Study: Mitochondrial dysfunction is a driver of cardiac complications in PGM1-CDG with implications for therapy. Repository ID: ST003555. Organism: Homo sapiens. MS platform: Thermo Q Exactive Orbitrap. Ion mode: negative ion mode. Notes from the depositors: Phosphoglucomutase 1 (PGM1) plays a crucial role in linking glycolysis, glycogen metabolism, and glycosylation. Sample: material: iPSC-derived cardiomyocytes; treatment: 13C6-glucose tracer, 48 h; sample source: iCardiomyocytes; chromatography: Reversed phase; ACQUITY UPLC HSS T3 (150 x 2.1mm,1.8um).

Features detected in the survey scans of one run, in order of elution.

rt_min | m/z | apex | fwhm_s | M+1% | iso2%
33.90 | 115.921 | 1.4e7 | 4 | - | -
33.90 | 96.009 | 9.7e5 | 337 | - | -
33.92 | 115.921 | 1.7e7 | 3 | - | -
33.92 | 156.103 | 2.8e6 | 50 | - | -
33.95 | 141.017 | 9.0e6 | 6 | - | -
33.96 | 542.454 | 6.2e5 | 17 | 30 | -
33.98 | 87.045 | 1.5e7 | 3 | - | -
34.00 | 141.017 | 1.1e7 | 4 | - | -
34.00 | 130.944 | 9.7e6 | 2 | - | -
34.00 | 158.119 | 6.2e6 | 21 | - | -
34.00 | 112.002 | 9.3e5 | 227 | - | -
34.01 | 346.285 | 7.5e5 | 12 | 11 | -
34.05 | 130.944 | 9.6e6 | 7 | - | -
34.07 | 650.420 | 6.1e5 | 22 | 46 | -
34.09 | 242.212 | 5.7e5 | 6 | - | -
34.11 | 594.485 | 1.3e6 | 19 | 38 | -
34.11 | 554.446 | 6.0e5 | 19 | - | -
34.14 | 578.491 | 5.3e6 | 19 | 35 | -
34.15 | 75.009 | 1.2e6 | 22 | - | -
34.19 | 87.045 | 1.5e7 | 2 | - | -
34.19 | 158.119 | 6.2e6 | 9 | - | -
34.19 | 87.009 | 2.3e6 | 112 | - | -
34.19 | 145.014 | 8.3e5 | 34 | - | -
34.23 | 87.045 | 1.5e7 | 2 | - | -
34.26 | 234.975 | 2.3e6 | 54 | - | -
34.27 | 96.960 | 1.3e6 | 34 | - | -
34.28 | 87.045 | 1.5e7 | 8 | - | -
34.29 | 158.119 | 5.8e6 | 4 | - | -
34.29 | 236.971 | 9.5e5 | 42 | - | -
34.33 | 223.020 | 3.2e6 | 8 | - | -
34.36 | 87.045 | 1.4e7 | 3 | - | -
34.36 | 158.119 | 5.6e6 | 3 | - | -
34.38 | 223.020 | 5.0e6 | 3 | - | -
34.39 | 308.147 | 7.6e5 | 36 | - | -
34.40 | 155.002 | 1.0e6 | 24 | - | -
34.40 | 133.014 | 5.9e5 | 34 | - | -
34.41 | 130.944 | 1.2e7 | 25 | - | -
34.42 | 134.047 | 8.6e5 | 89 | 9 | -
34.43 | 96.970 | 8.3e5 | 37 | - | -
34.47 | 169.012 | 9.3e5 | 23 | - | -
34.48 | 113.022 | 5.6e6 | 31 | - | -
34.49 | 240.121 | 5.6e5 | 18 | - | -
34.49 | 176.976 | 5.2e5 | 11 | - | -
34.51 | 171.027 | 6.7e5 | 15 | - | -
34.52 | 127.001 | 7.7e6 | 10 | - | -
34.52 | 116.921 | 2.9e6 | 82 | - | -
34.53 | 130.944 | 1.1e7 | 8 | - | -
34.53 | 116.929 | 6.2e6 | 61 | - | -
34.53 | 169.048 | 4.5e6 | 28 | 6 | -
34.53 | 181.009 | 4.4e6 | 15 | - | -
34.53 | 254.371 | 2.2e6 | 26 | - | -
34.53 | 99.006 | 1.6e6 | 27 | - | -
34.53 | 204.970 | 1.1e6 | 9 | - | -
34.53 | 185.043 | 1.1e6 | 21 | - | -
34.53 | 218.986 | 8.7e5 | 9 | - | -
34.53 | 166.994 | 6.6e5 | 12 | - | -
34.53 | 141.014 | 6.3e5 | 12 | - | -
34.54 | 157.012 | 1.0e6 | 20 | - | -
34.54 | 232.975 | 6.9e5 | 3 | - | -
34.56 | 221.002 | 7.0e5 | 9 | - | -
34.56 | 195.025 | 6.3e5 | 16 | - | -
34.56 | 155.033 | 5.0e5 | 24 | - | -
34.57 | 100.934 | 5.5e6 | 63 | - | -
34.57 | 251.051 | 1.7e6 | 20 | - | -
34.57 | 246.981 | 1.5e6 | 10 | - | -
34.57 | 235.017 | 1.5e6 | 9 | - | -
34.57 | 248.996 | 1.4e6 | 10 | - | -
34.57 | 112.986 | 6.7e5 | 24 | - | -
34.57 | 275.009 | 6.5e5 | 8 | - | -
34.57 | 249.033 | 6.4e5 | 10 | - | -
34.58 | 127.001 | 9.7e6 | 18 | 3 | -
34.58 | 263.012 | 7.1e6 | 15 | - | -
34.58 | 277.027 | 2.8e6 | 13 | - | -
34.58 | 303.004 | 2.1e6 | 8 | 6 | -
34.58 | 317.020 | 1.6e6 | 8 | 8 | -
34.58 | 385.007 | 8.1e5 | 9 | 11 | -
34.58 | 288.989 | 5.8e5 | 7 | - | -
34.58 | 116.972 | 5.7e5 | 17 | - | -
34.58 | 361.009 | 5.1e5 | 8 | - | -
34.58 | 328.984 | 4.9e5 | 8 | - | -
34.58 | 291.043 | 4.9e5 | 9 | - | -
34.58 | 373.046 | 4.9e5 | 8 | - | -
34.59 | 330.999 | 1.9e6 | 11 | 6 | -
34.60 | 443.013 | 7.6e5 | 9 | 12 | -
34.60 | 583.022 | 7.1e5 | 10 | - | -
34.60 | 501.019 | 6.2e5 | 9 | 12 | -
34.61 | 359.030 | 1.1e6 | 12 | - | -
34.61 | 413.002 | 8.2e5 | 12 | - | -
34.61 | 665.025 | 4.8e5 | 9 | - | -
34.62 | 333.053 | 1.2e6 | 17 | - | -
34.63 | 345.014 | 6.5e6 | 13 | - | -
34.63 | 119.035 | 2.8e6 | 21 | - | -
34.66 | 427.018 | 3.1e6 | 13 | 12 | 3
34.66 | 455.013 | 1.8e6 | 17 | 13 | -
34.66 | 567.028 | 1.7e6 | 11 | 17 | -
34.66 | 649.030 | 9.6e5 | 10 | - | -
34.66 | 509.022 | 9.4e5 | 12 | 16 | -
34.66 | 415.057 | 9.3e5 | 13 | 13 | -
34.66 | 403.020 | 7.6e5 | 13 | 13 | -
34.66 | 441.034 | 5.3e5 | 11 | - | -
34.67 | 469.029 | 9.3e6 | 16 | 13 | 3
34.67 | 485.024 | 2.1e6 | 12 | 13 | -
34.67 | 633.035 | 1.9e6 | 14 | 18 | 5
34.67 | 731.032 | 8.0e5 | 10 | 21 | -
34.67 | 497.060 | 6.3e5 | 11 | - | -
34.67 | 346.018 | 5.6e5 | 14 | - | -
34.67 | 619.020 | 5.1e5 | 16 | - | -
34.68 | 291.007 | 4.5e6 | 20 | - | -
34.69 | 551.032 | 3.7e6 | 15 | 16 | 4
34.69 | 373.010 | 3.2e6 | 18 | 12 | -
34.69 | 209.004 | 2.8e6 | 26 | 7 | -
34.70 | 130.944 | 1.0e7 | 6 | - | -
34.70 | 127.997 | 4.9e5 | 24 | - | -
34.72 | 715.037 | 1.3e6 | 13 | - | -
34.72 | 537.017 | 9.5e5 | 16 | 18 | -
34.77 | 87.045 | 1.1e7 | 8 | - | -
34.78 | 130.944 | 9.2e6 | 2 | - | -
34.78 | 142.020 | 7.4e6 | 9 | - | -
34.80 | 119.035 | 2.8e6 | 4 | - | -
34.82 | 130.944 | 9.4e6 | 6 | - | -
34.83 | 141.020 | 8.4e5 | 5 | - | -
34.88 | 87.045 | 9.3e6 | 8 | - | -
34.88 | 119.035 | 2.8e6 | 7 | - | -
34.90 | 130.944 | 8.4e6 | 20 | - | -
34.90 | 141.020 | 7.7e5 | 8 | - | -
34.95 | 365.031 | 1.2e6 | 12 | - | -
34.96 | 254.371 | 1.6e6 | 25 | - | -
34.97 | 299.005 | 5.7e5 | 4 | - | -
34.98 | 119.035 | 2.6e6 | 5 | - | -
34.98 | 399.979 | 7.4e5 | 59 | - | -
34.99 | 283.028 | 2.9e6 | 15 | - | -
34.99 | 447.034 | 6.4e5 | 12 | 21 | 15
35.02 | 481.983 | 5.3e5 | 30 | 12 | -
35.03 | 115.921 | 1.6e7 | 12 | - | -
35.04 | 201.025 | 1.1e7 | 18 | 6 | 14
35.04 | 202.026 | 1.5e6 | 18 | 16 | -
35.04 | 187.010 | 7.6e5 | 16 | 13 | -
35.06 | 156.991 | 1.5e6 | 54 | - | -
35.08 | 398.981 | 6.3e5 | 39 | - | -
35.09 | 381.008 | 5.1e5 | 25 | 14 | -
35.11 | 87.045 | 7.0e6 | 5 | - | -
35.14 | 119.035 | 2.4e6 | 4 | - | -
35.16 | 158.939 | 4.4e6 | 11 | - | -
35.16 | 345.996 | 5.4e5 | 28 | - | -
35.18 | 87.045 | 7.1e6 | 7 | - | -
35.18 | 116.929 | 3.3e6 | 4 | - | -
35.20 | 299.005 | 2.2e6 | 32 | 9 | -
35.20 | 235.998 | 2.1e6 | 23 | 8 | -
35.21 | 314.978 | 1.9e6 | 30 | 9 | -
35.21 | 201.957 | 6.4e5 | 37 | - | -
35.22 | 303.985 | 6.0e5 | 28 | - | -
35.23 | 263.993 | 7.3e6 | 27 | 8 | -
35.23 | 119.035 | 3.1e6 | 9 | - | -
35.23 | 202.987 | 1.1e6 | 44 | - | -
35.24 | 189.980 | 5.5e5 | 35 | - | -
35.26 | 221.983 | 4.4e6 | 27 | 3 | 2
35.26 | 230.980 | 1.3e6 | 28 | - | -
35.26 | 218.960 | 9.7e5 | 27 | - | -
35.26 | 231.978 | 9.6e5 | 27 | 16 | 49
35.26 | 261.998 | 5.1e5 | 24 | - | -
35.28 | 291.988 | 1.7e6 | 27 | - | -
35.29 | 390.964 | 5.2e5 | 24 | - | -
35.30 | 87.045 | 6.6e6 | 7 | - | -
35.32 | 249.978 | 5.2e6 | 28 | 6 | 1
35.32 | 235.963 | 7.3e5 | 23 | - | -
35.33 | 103.920 | 5.1e5 | 28 | - | -
35.35 | 207.967 | 2.6e6 | 28 | 4 | -
35.36 | 119.035 | 2.6e6 | 4 | - | -
35.36 | 393.962 | 7.9e5 | 50 | - | -
35.40 | 87.045 | 6.0e6 | 4 | - | -
35.44 | 87.045 | 5.9e6 | 7 | - | -
35.44 | 254.371 | 9.8e5 | 6 | - | -
35.48 | 158.939 | 5.9e6 | 30 | 2 | 3
35.48 | 119.035 | 2.8e6 | 11 | - | -
35.59 | 115.921 | 1.1e7 | 21 | - | -
35.60 | 119.035 | 2.6e6 | 4 | - | -
35.61 | 87.045 | 5.7e6 | 15 | - | -
35.61 | 116.928 | 4.6e6 | 2 | - | -
35.63 | 87.045 | 5.0e6 | 4 | - | -
35.64 | 130.944 | 4.6e6 | 4 | - | -
35.72 | 119.035 | 3.1e6 | 5 | - | -
35.73 | 115.921 | 1.2e7 | 9 | - | -
35.76 | 115.921 | 1.0e7 | 4 | - | -
35.76 | 254.371 | 8.0e5 | 2 | - | -
35.77 | 130.944 | 4.4e6 | 4 | - | -
35.79 | 254.371 | 8.8e5 | 8 | - | -
35.83 | 119.035 | 3.1e6 | 19 | - | -
35.86 | 130.944 | 4.7e6 | 6 | - | -
35.90 | 87.045 | 4.2e6 | 2 | - | -
35.93 | 158.939 | 3.1e6 | 2 | - | -
35.93 | 254.371 | 8.2e5 | 4 | - | -
36.00 | 116.928 | 5.5e6 | 4 | - | -
36.00 | 87.045 | 4.7e6 | 8 | - | -
36.00 | 130.944 | 4.5e6 | 6 | - | -
36.01 | 254.371 | 7.6e5 | 5 | - | -
36.02 | 232.975 | 3.2e6 | 9 | - | -
36.04 | 235.978 | 6.2e5 | 2 | - | -
36.06 | 115.921 | 9.6e6 | 4 | - | -
36.08 | 115.921 | 1.2e7 | 7 | - | -
36.08 | 130.944 | 4.6e6 | 2 | - | -
36.08 | 254.371 | 7.7e5 | 3 | - | -
36.12 | 87.045 | 4.1e6 | 4 | - | -
36.17 | 115.921 | 8.4e6 | 4 | - | -
36.18 | 254.371 | 7.3e5 | 9 | - | -
36.23 | 130.944 | 4.6e6 | 3 | - | -
36.24 | 87.045 | 4.4e6 | 10 | - | -
36.27 | 116.929 | 6.1e6 | 20 | - | -
36.27 | 158.939 | 3.1e6 | 36 | - | -
36.30 | 119.035 | 3.4e6 | 8 | - | -
36.35 | 130.944 | 3.7e6 | 4 | - | -
36.38 | 116.928 | 6.0e6 | 2 | - | -
36.39 | 141.017 | 1.4e7 | 2 | - | -
36.40 | 115.921 | 9.4e6 | 4 | - | -
36.40 | 254.371 | 6.4e5 | 5 | - | -
36.41 | 130.944 | 3.9e6 | 8 | - | -
36.42 | 119.035 | 3.1e6 | 9 | - | -
36.43 | 116.929 | 6.5e6 | 5 | - | -
36.49 | 115.921 | 9.9e6 | 5 | - | -
36.52 | 141.017 | 1.6e7 | 4 | - | -
36.57 | 115.921 | 8.5e6 | 2 | - | -
36.60 | 115.921 | 9.7e6 | 5 | - | -
36.60 | 116.929 | 6.9e6 | 11 | - | -
36.60 | 130.944 | 3.8e6 | 20 | - | -
36.60 | 254.371 | 6.5e5 | 17 | - | -
36.67 | 115.921 | 8.7e6 | 10 | - | -
36.76 | 115.921 | 8.4e6 | 7 | - | -
36.91 | 116.929 | 7.1e6 | 4 | - | -
